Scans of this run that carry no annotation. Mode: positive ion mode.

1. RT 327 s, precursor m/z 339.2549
[337.104,100] | [193.135,6] | [115.054,6] | [194.161,6] | [337.230,5] | [121.033,5] | [127.996,5] | [177.130,5] | [219.102,5] | [265.128,5] | [125.024,5] | [141.963,5] | [223.109,5] | [224.104,5] | [337.203,5] | [105.029,5] | [123.115,5] | [163.078,5] | [224.068,5] | [310.667,5] | [253.114,4] | [319.155,4] | [159.966,4] | [203.022,4] | [305.064,4]

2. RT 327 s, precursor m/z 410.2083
[149.095,100] | [400.687,100] | [130.008,93] | [286.164,93] | [201.163,89] | [399.204,89] | [209.116,85] | [389.190,85] | [275.150,81] | [199.087,78] | [217.193,78] | [408.266,78] | [149.129,74] | [200.028,74] | [320.876,74] | [390.171,74] | [105.031,70] | [146.100,70] | [205.153,70] | [407.238,63] | [211.174,59] | [391.273,59] | [407.280,56] | [371.182,52]

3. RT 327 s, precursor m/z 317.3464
[149.059,100] | [105.033,29] | [150.062,15] | [123.126,10] | [212.087,10] | [97.102,9] | [233.194,9] | [193.158,9] | [280.128,9] | [99.085,8] | [128.068,8] | [151.110,8] | [175.151,8] | [111.968,8] | [152.082,8] | [227.138,8] | [279.161,8] | [281.111,8] | [281.233,8] | [301.208,8] | [110.101,8] | [169.125,8] | [106.034,7] | [159.971,7] | [167.143,7] | [204.194,7] | [223.090,7] | [225.060,7]

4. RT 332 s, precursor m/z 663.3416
[663.337,100] | [355.210,12] | [626.353,11] | [627.371,10] | [661.387,9] | [137.123,8] | [133.091,8] | [290.197,8] | [373.233,8] | [661.663,8] | [660.363,7] | [267.012,7] | [279.112,7] | [475.232,7] | [621.362,7] | [113.071,6] | [147.114,6] | [171.107,6] | [247.128,6] | [347.134,6] | [385.184,6] | [606.321,6] | [643.378,6] | [107.091,6] | [110.060,6] | [331.176,6] | [337.289,6] | [628.403,6]

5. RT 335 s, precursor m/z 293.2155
[293.212,100] | [275.200,33] | [223.131,22] | [224.134,22] | [151.111,14] | [205.122,13] | [159.116,13] | [149.096,10] | [276.204,9] | [119.083,8] | [149.130,8] | [163.112,8] | [247.209,8] | [145.059,8] | [177.137,8] | [118.076,7] | [226.120,7] | [255.152,7] | [263.134,7] | [129.068,7] | [131.088,7] | [191.139,7] | [211.934,7] | [229.196,7] | [234.097,7] | [96.053,7] | [121.105,7] | [147.077,7]

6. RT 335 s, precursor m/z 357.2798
[191.106,100] | [147.079,30] | [161.096,28] | [163.075,27] | [130.051,24] | [192.113,18] | [129.069,17] | [107.049,15] | [323.211,13] | [267.204,12] | [95.051,11] | [142.979,9] | [156.104,9] | [203.070,9] | [259.961,9] | [137.095,9] | [229.231,9] | [263.234,9] | [301.163,9] | [355.181,9] | [105.070,8] | [212.180,8] | [271.131,8] | [101.068,8] | [162.098,8] | [207.131,8] | [223.916,8] | [279.177,8]

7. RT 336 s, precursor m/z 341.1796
[191.106,100] | [133.062,27] | [173.094,26] | [192.109,25] | [325.140,18] | [147.080,17] | [135.081,17] | [163.076,17] | [105.071,15] | [130.079,13] | [107.047,12] | [161.096,11] | [145.066,10] | [207.134,9] | [209.115,9] | [129.073,9] | [190.066,8] | [199.079,8] | [313.072,8] | [104.096,8] | [305.188,7] | [131.045,7] | [155.105,7] | [195.079,7] | [289.256,7] | [93.074,7] | [120.096,7] | [127.080,7]

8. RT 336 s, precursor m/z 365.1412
[363.157,100] | [365.138,26]

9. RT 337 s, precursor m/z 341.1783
[191.108,100] | [173.095,50] | [325.144,33] | [192.110,32] | [135.081,31] | [163.074,23] | [117.069,11] | [326.144,11] | [145.062,11] | [133.065,10] | [159.968,10] | [105.070,10] | [129.071,8] | [277.155,7] | [339.176,7] | [178.179,7] | [339.115,7] | [107.053,6] | [107.083,6] | [153.079,6] | [285.211,6] | [115.056,6] | [133.095,6] | [161.008,6] | [171.974,6] | [175.107,6] | [209.127,6] | [259.215,6]

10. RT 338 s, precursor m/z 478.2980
[306.280,100] | [307.283,19] | [460.283,9] | [105.072,8] | [308.288,7] | [339.256,7] | [338.291,7] | [324.287,6] | [98.061,5] | [249.114,5] | [116.971,5] | [371.180,5] | [123.082,5] | [161.099,5] | [337.273,5] | [476.328,5] | [191.140,4] | [208.171,4] | [441.225,4] | [227.102,4] | [291.198,4] | [340.260,4] | [191.104,4] | [325.304,4] | [394.083,4] | [476.095,4]

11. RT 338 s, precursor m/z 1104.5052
[1104.490,100] | [566.084,4] | [1101.534,4] | [905.273,4] | [144.070,4] | [349.230,4] | [223.117,3] | [671.279,3] | [91.052,3] | [281.149,3] | [550.293,3] | [104.103,3] | [302.147,3] | [305.148,3] | [455.174,3] | [652.363,3] | [1102.645,3] | [84.053,3] | [184.089,3] | [233.027,3] | [985.425,3] | [1090.075,3] | [347.164,3] | [860.370,3] | [159.117,3] | [311.119,3] | [393.193,3] | [622.876,3]

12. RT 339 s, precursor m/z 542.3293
[104.108,100] | [227.129,84] | [539.812,73] | [483.243,71] | [175.130,60] | [540.415,56] | [532.242,55] | [157.123,53] | [523.383,52] | [507.497,50] | [217.109,48] | [525.323,48] | [540.303,48] | [162.949,47] | [498.497,44] | [218.114,42] | [390.190,42] | [424.236,42] | [437.346,42] | [208.105,40] | [487.261,40] | [105.109,39] | [199.135,39] | [308.170,39] | [316.150,39] | [428.024,39] | [115.077,37] | [285.196,37]

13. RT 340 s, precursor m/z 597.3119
[337.273,100] | [338.278,25] | [579.299,13] | [595.321,10] | [561.294,10] | [98.983,9] | [317.062,9] | [335.074,8] | [339.282,8] | [311.174,8] | [245.227,7] | [253.074,7] | [364.265,7] | [260.044,6] | [281.138,6] | [335.251,6] | [425.299,6] | [459.221,6] | [570.307,6] | [563.281,6] | [107.093,6] | [193.162,6] | [261.107,6] | [261.232,6] | [338.158,6] | [340.294,6] | [91.059,5] | [287.103,5]

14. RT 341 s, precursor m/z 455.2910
[266.111,100] | [313.272,62] | [423.291,27] | [161.135,24] | [163.119,24] | [186.124,22] | [268.127,22] | [357.159,22] | [107.087,21] | [299.203,21] | [137.095,20] | [369.214,20] | [141.093,19] | [219.181,19] | [352.694,19] | [428.234,19] | [201.113,19] | [452.704,19] | [189.095,18] | [254.039,18] | [314.269,18] | [453.246,18] | [453.335,18] | [304.193,17] | [416.200,17] | [439.907,17] | [411.203,16] | [267.123,14]

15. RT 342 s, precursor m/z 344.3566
[344.352,100] | [163.076,38] | [329.203,8] | [173.117,7] | [164.080,6] | [165.084,6] | [292.239,6] | [105.034,6] | [149.062,6] | [185.121,6] | [251.236,6] | [179.069,5] | [327.103,5] | [291.231,5] | [123.091,5] | [171.096,5] | [222.927,5] | [326.208,5] | [326.309,5] | [150.060,5] | [240.237,4]

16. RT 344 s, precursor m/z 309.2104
[193.122,100] | [194.126,15] | [293.207,14] | [309.207,8] | [109.104,8] | [240.118,8] | [292.190,8] | [109.058,7] | [135.118,7] | [177.124,7] | [291.198,7] | [95.050,7] | [133.063,7] | [134.072,6] | [139.116,6] | [163.073,6] | [172.062,6] | [207.136,6] | [117.072,6] | [153.130,6] | [277.221,6] | [283.195,6] | [115.088,6] | [191.112,6] | [247.201,6] | [125.042,6] | [129.078,6] | [151.073,6]

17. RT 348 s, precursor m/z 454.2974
[313.274,100] | [314.275,24] | [282.293,16] | [436.283,14] | [437.293,13] | [454.295,13] | [403.195,11] | [117.074,10] | [133.086,10] | [237.152,10] | [411.222,10] | [216.073,9] | [227.190,9] | [439.361,9] | [341.225,9] | [404.193,9] | [323.685,8] | [127.080,8] | [163.101,8] | [197.130,8] | [198.054,8] | [236.121,8] | [279.231,8] | [415.289,8] | [438.299,8] | [135.119,7] | [165.121,7] | [203.181,7]

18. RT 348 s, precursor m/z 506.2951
[365.270,100] | [366.274,33] | [149.066,9] | [121.063,8] | [467.807,8] | [111.081,8] | [316.805,8] | [153.983,8] | [243.820,8] | [408.284,8] | [489.326,8] | [223.182,7] | [494.600,7] | [316.178,7] | [327.193,7] | [463.157,7] | [127.037,6] | [205.859,6] | [445.315,6] | [487.296,6] | [503.359,6] | [127.073,6] | [127.109,6] | [133.095,6] | [157.104,6] | [259.167,6] | [449.228,6] | [459.984,6]

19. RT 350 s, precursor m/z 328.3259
[310.310,100] | [311.316,44] | [285.279,32] | [280.303,19] | [286.276,13] | [292.302,10] | [149.059,8] | [235.129,7] | [165.047,7] | [111.116,7] | [113.098,7] | [203.102,7] | [326.022,6] | [262.896,6] | [293.305,6] | [295.191,6] | [303.273,6] | [310.215,6] | [158.934,6] | [97.100,6] | [139.076,6] | [153.125,6] | [155.110,6] | [207.142,6] | [255.970,6] | [293.216,6] | [325.659,6] | [103.077,5]

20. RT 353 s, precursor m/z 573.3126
[313.274,100] | [314.277,26] | [555.291,17] | [155.011,13] | [365.134,13] | [393.241,12] | [98.983,12] | [245.141,9] | [537.280,8] | [335.076,8] | [556.304,7] | [432.276,7] | [570.354,7] | [317.056,7] | [226.015,6] | [241.067,6] | [337.094,6] | [351.183,6] | [451.204,6] | [209.150,6] | [336.072,6] | [351.224,6] | [401.196,6] | [570.421,6] | [512.174,6] | [557.339,6] | [558.358,6] | [159.077,5]

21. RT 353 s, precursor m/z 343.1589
[163.076,100] | [105.033,59] | [164.080,14] | [138.088,12] | [341.240,12] | [106.036,9] | [341.379,5] | [150.173,5] | [341.299,5] | [132.106,5] | [152.067,5] | [273.145,5] | [240.235,5] | [327.204,4] | [327.290,4] | [162.990,4]

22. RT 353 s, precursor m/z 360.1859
[163.075,100] | [105.033,35] | [164.079,12]

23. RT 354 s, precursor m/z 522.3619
[184.073,100] | [185.073,21] | [125.001,15] | [504.352,15] | [104.107,14] | [98.989,8] | [135.080,8] | [208.053,7] | [363.279,7] | [156.084,7] | [265.245,7] | [338.290,7] | [415.709,7] | [209.084,7] | [238.157,7] | [363.252,7] | [484.097,7] | [211.179,6] | [497.833,6] | [276.212,6] | [319.233,6] | [333.161,6] | [362.650,6] | [455.352,6] | [173.089,5] | [217.152,5] | [237.148,5] | [355.144,5]

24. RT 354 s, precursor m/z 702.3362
[365.136,100] | [163.075,32] | [343.155,18] | [105.033,11] | [164.080,5]

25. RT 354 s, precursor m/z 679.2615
[337.105,100] | [365.135,51] | [367.143,18] | [338.105,17] | [366.138,13] | [339.114,9] | [353.196,9] | [677.310,9] | [639.176,9] | [491.214,8] | [227.184,8] | [279.055,8] | [224.083,8] | [251.148,7] | [497.225,7] | [139.076,7] | [292.093,7] | [337.068,7] | [357.300,7] | [133.100,7] | [334.996,7] | [633.439,7] | [641.405,7] | [377.273,6] | [476.234,6] | [149.137,6] | [203.116,6] | [233.762,6]

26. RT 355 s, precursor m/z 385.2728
[196.093,100] | [138.089,50] | [383.109,9] | [277.079,8] | [115.089,8] | [157.084,8] | [383.761,8] | [296.120,7] | [181.086,7] | [195.983,7] | [197.059,7] | [243.088,7] | [374.090,7] | [383.210,7] | [197.098,7] | [283.161,7] | [383.289,7] | [182.124,6] | [186.993,6] | [215.182,6] | [246.154,6] | [255.249,6] | [270.196,6] | [294.214,6] | [326.194,6] | [218.032,6] | [264.158,6] | [119.083,6]

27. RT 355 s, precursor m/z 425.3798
[322.310,100] | [323.311,31] | [425.374,31] | [365.141,19] | [324.316,8] | [423.201,6] | [270.974,5] | [367.230,5] | [161.136,5] | [322.242,4] | [385.148,4] | [125.099,4] | [175.111,4] | [189.103,4] | [271.161,4] | [292.219,4] | [384.142,4] | [423.271,4] | [133.086,4] | [249.971,4] | [377.280,4] | [405.324,4]

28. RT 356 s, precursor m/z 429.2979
[429.293,100] | [196.095,11] | [182.113,10] | [324.316,8] | [323.309,7] | [373.163,4] | [385.184,4] | [156.089,4] | [229.062,4] | [246.157,4] | [122.098,4] | [193.085,4] | [291.679,4] | [296.130,4] | [370.178,4] | [382.169,4] | [413.369,4] | [127.113,4] | [155.107,4] | [223.167,4] | [238.111,4] | [251.236,4] | [265.180,4] | [277.099,4] | [297.188,4] | [367.143,4] | [141.088,3] | [323.360,3]

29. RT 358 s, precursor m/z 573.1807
[573.174,100] | [261.106,5] | [313.269,5] | [537.325,5] | [420.070,4] | [535.319,4] | [396.258,4] | [129.071,4] | [197.117,4] | [522.388,4] | [119.082,3] | [245.157,3] | [259.090,3] | [261.171,3] | [262.152,3] | [342.096,3] | [275.202,3] | [305.200,3] | [307.158,3] | [541.361,3] | [134.088,3] | [211.101,3] | [229.080,3] | [255.127,3] | [287.170,3] | [475.132,3] | [105.032,3] | [151.109,3]

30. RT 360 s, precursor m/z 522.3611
[522.357,100] | [184.072,31] | [104.108,16] | [339.296,15] | [125.000,14] | [346.664,9] | [105.071,8] | [501.165,8] | [519.326,8] | [231.028,7] | [173.021,7] | [179.069,7] | [247.078,7] | [438.669,7] | [246.919,7] | [319.873,7] | [519.833,7] | [151.110,6] | [175.095,6] | [254.150,6] | [336.223,6] | [449.305,6] | [519.675,6] | [98.984,6] | [147.115,6] | [348.228,6] | [455.348,6] | [520.317,6]

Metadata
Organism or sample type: Homo sapiens
MS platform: maXis
Preparation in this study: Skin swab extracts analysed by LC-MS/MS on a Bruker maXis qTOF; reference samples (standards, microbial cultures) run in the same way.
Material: skin swab
Title: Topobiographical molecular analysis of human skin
